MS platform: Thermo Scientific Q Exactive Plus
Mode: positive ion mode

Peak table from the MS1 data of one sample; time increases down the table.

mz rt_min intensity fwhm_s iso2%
327.0083 12.55 2.6e6 5 95
111.9683 12.55 9.8e5 52 -
331.0023 12.55 7.7e5 5 -
415.3208 12.55 6.6e5 5 -
346.3318 12.56 3.8e6 3 -
286.3107 12.56 3.4e6 3 -
287.8889 12.56 5.7e5 18 -
115.9641 12.57 1.1e6 77 -
255.1957 12.57 8.2e5 4 -
468.3168 12.57 8.0e5 5 -
484.3637 12.57 5.4e5 2 -
431.3157 12.57 5.1e5 5 -
357.2789 12.58 3.2e6 4 -
110.5217 12.58 3.0e6 23 -
131.9743 12.58 7.3e5 29 -
390.3579 12.58 7.3e5 4 -
258.2794 12.58 6.4e5 4 -
448.2517 12.58 6.3e5 2 -
375.2897 12.58 5.7e5 4 -
409.3426 12.60 1.0e6 3 -
371.3270 12.60 9.2e5 3 -
537.3793 12.60 6.7e5 5 -
559.3927 12.60 5.5e5 5 -
373.2738 12.61 2.2e6 4 -
264.1322 12.61 1.3e6 2 -
255.1269 12.61 9.8e5 2 -
493.3531 12.61 8.9e5 5 -
471.3399 12.61 8.1e5 4 -
486.2299 12.61 7.3e5 2 -
515.3659 12.61 6.5e5 4 -
360.3109 12.62 2.7e6 2 -
376.2595 12.62 2.5e6 3 -
184.9857 12.62 9.9e5 39 -
449.3271 12.62 8.7e5 4 -
427.3140 12.62 5.4e5 5 -
704.5153 12.62 5.3e5 5 -
437.3486 12.64 2.6e6 2 -
396.3109 12.64 1.1e6 2 -
376.3057 12.65 3.6e6 2 -
138.9953 12.65 1.3e6 31 -
271.0965 12.65 1.1e6 2 -
152.9950 12.65 8.1e5 58 -
299.2695 12.65 7.5e5 2 -
421.1339 12.65 6.7e5 2 -
749.7065 12.65 6.4e5 4 -
328.9154 12.65 6.1e5 20 -
387.1928 12.66 1.3e6 3 -
630.4421 12.66 8.6e5 9 -
660.4891 12.66 5.5e5 5 -
426.2612 12.68 3.1e6 3 -
322.2741 12.68 2.6e6 4 -
97.5144 12.68 2.3e6 45 -
490.1707 12.68 1.8e6 2 -
100.5100 12.68 1.4e6 61 -
473.1442 12.68 1.2e6 2 -
97.9688 12.68 9.3e5 78 -
90.5068 12.68 8.6e5 74 -
99.5122 12.69 3.8e6 63 -
457.3674 12.69 2.8e6 5 -
99.0137 12.69 2.1e6 45 -
439.3569 12.69 1.8e6 5 -
159.9693 12.69 1.4e6 41 -
468.3085 12.70 2.2e6 2 -
135.0794 12.70 1.8e6 2 -
482.3322 12.70 7.6e5 6 -
175.0601 12.70 6.9e5 3 -
714.4934 12.71 3.0e6 3 -
92.0369 12.71 2.0e6 110 -
599.4364 12.71 1.6e6 6 -
621.4182 12.71 1.3e6 4 -
385.3422 12.71 9.9e5 3 -
120.0255 12.71 6.5e5 77 -
544.3684 12.71 6.3e5 5 -
397.2008 12.73 4.6e6 3 -
165.0757 12.73 4.3e6 3 -
94.0478 12.73 4.2e6 2 -
91.0542 12.73 3.9e6 3 -
107.0854 12.73 3.3e6 3 -
295.1176 12.73 3.2e6 3 -
460.2692 12.73 2.7e6 7 -
458.2536 12.73 2.5e6 3 -
94.1593 12.73 2.1e6 2 -
515.1358 12.73 2.0e6 5 27
133.0649 12.73 1.9e6 2 -
895.5040 12.73 1.9e6 4 -
429.1178 12.73 1.8e6 4 -
446.1442 12.73 1.8e6 4 -
511.3473 12.73 1.5e6 6 -
84.0810 12.73 1.4e6 126 -
256.5823 12.73 1.3e6 4 -
449.1246 12.73 1.3e6 2 -
94.0462 12.73 1.2e6 3 -
335.0577 12.73 1.2e6 5 -
264.5878 12.73 1.1e6 4 -
884.3375 12.73 1.0e6 2 -
858.3749 12.73 1.0e6 2 -
276.0956 12.73 1.0e6 4 -
129.0545 12.73 9.8e5 3 -
236.0689 12.73 9.8e5 5 -
453.1671 12.73 9.1e5 8 -
103.8012 12.73 8.8e5 2 -
542.3531 12.73 7.8e5 4 -
147.0651 12.73 7.5e5 2 -
283.0489 12.73 7.5e5 5 -
444.1688 12.73 7.4e5 2 -
118.0651 12.73 7.3e5 2 -
105.0698 12.73 7.2e5 3 -
234.0715 12.73 7.0e5 3 -
522.3555 12.73 6.7e5 3 -
262.5357 12.73 6.7e5 5 -
895.4125 12.73 6.3e5 5 -
272.2948 12.73 5.8e5 7 -
254.5846 12.73 5.7e5 4 -
533.3290 12.73 5.4e5 5 -
257.5802 12.73 5.4e5 3 -
120.0871 12.73 5.2e5 3 -
244.0745 12.74 2.7e6 4 -
279.2319 12.74 2.4e6 4 -
315.2530 12.74 2.0e6 2 -
851.8872 12.74 8.1e5 5 -
556.3692 12.74 7.0e5 9 -
873.3986 12.74 6.6e5 5 -
97.4240 12.74 6.4e5 5 -
478.3294 12.74 5.8e5 3 -
256.2272 12.74 5.4e5 6 -
372.3108 12.75 2.0e6 3 -
119.0830 12.75 1.4e6 5 -
829.3719 12.75 8.0e5 4 -
807.3597 12.75 7.5e5 5 -
107.5173 12.75 6.6e5 62 -
413.3485 12.77 3.0e6 2 -
440.2852 12.77 2.0e6 5 -
468.2801 12.77 1.2e6 4 -
785.3465 12.77 6.9e5 3 -
415.3203 12.78 2.7e6 3 -
397.3100 12.78 1.8e6 3 -
885.4829 12.78 9.3e5 3 -
448.2512 12.78 6.1e5 3 -
763.3331 12.78 5.6e5 4 -
322.2741 12.79 2.6e6 3 -
297.2425 12.79 2.6e6 4 -
409.3423 12.79 2.3e6 2 -
741.3200 12.79 7.4e5 4 -
369.1723 12.79 5.5e5 5 -
760.1868 12.79 5.0e5 2 -
716.5088 12.81 8.0e5 3 -
719.3071 12.81 6.1e5 5 -
286.3104 12.82 1.1e6 5 -
111.5219 12.82 9.3e5 35 -
588.4138 12.82 5.4e5 5 -
98.0136 12.83 9.7e5 35 -
353.2687 12.83 6.0e5 3 -
411.3582 12.84 2.0e6 3 -
329.2145 12.84 9.2e5 2 -
566.4002 12.84 6.7e5 5 -
112.0179 12.86 4.0e6 59 -
542.3895 12.86 3.0e6 5 22
163.9906 12.86 1.6e6 71 -
498.3899 12.86 1.5e6 3 -
141.9834 12.86 1.0e6 64 -
373.2738 12.86 9.7e5 4 -
410.2666 12.86 9.1e5 3 -
223.9885 12.86 8.8e5 17 -
522.3739 12.86 8.8e5 5 -
525.3633 12.86 6.1e5 5 -
207.0176 12.86 5.9e5 53 -
614.4472 12.87 1.3e6 7 -
500.3605 12.87 8.7e5 5 -
331.2843 12.87 6.9e5 3 -
496.2667 12.87 6.6e5 4 -
374.3629 12.87 5.8e5 3 -
834.4684 12.87 5.2e5 3 -
386.3265 12.87 5.0e5 4 -
439.3644 12.88 4.4e6 3 -
454.3010 12.88 4.2e6 5 -
398.3265 12.88 2.4e6 3 -
478.3477 12.88 8.4e5 5 -
355.2844 12.90 2.7e6 3 -
696.4164 12.90 2.6e6 3 -
367.1584 12.90 1.7e6 3 -
701.3718 12.90 1.3e6 2 -
456.3348 12.90 9.3e5 5 -
434.3218 12.90 7.5e5 4 -
452.2772 12.90 6.3e5 3 -
263.2371 12.90 6.3e5 3 -
337.2737 12.90 5.7e5 2 -
244.2273 12.91 4.2e6 3 -
526.3581 12.91 1.2e6 5 -
415.3207 12.91 8.4e5 4 -
312.1595 12.91 6.0e5 2 -
139.9879 12.92 2.9e6 64 -
300.2899 12.92 2.2e6 3 -
205.0172 12.92 1.4e6 74 -
400.2807 12.92 5.2e5 2 -
328.9154 12.92 5.1e5 13 -
227.2007 12.94 2.2e6 3 -
184.9857 12.94 1.1e6 36 -
109.5216 12.94 1.0e6 45 -
406.3315 12.95 6.4e5 3 -
109.0224 12.96 2.4e6 63 -
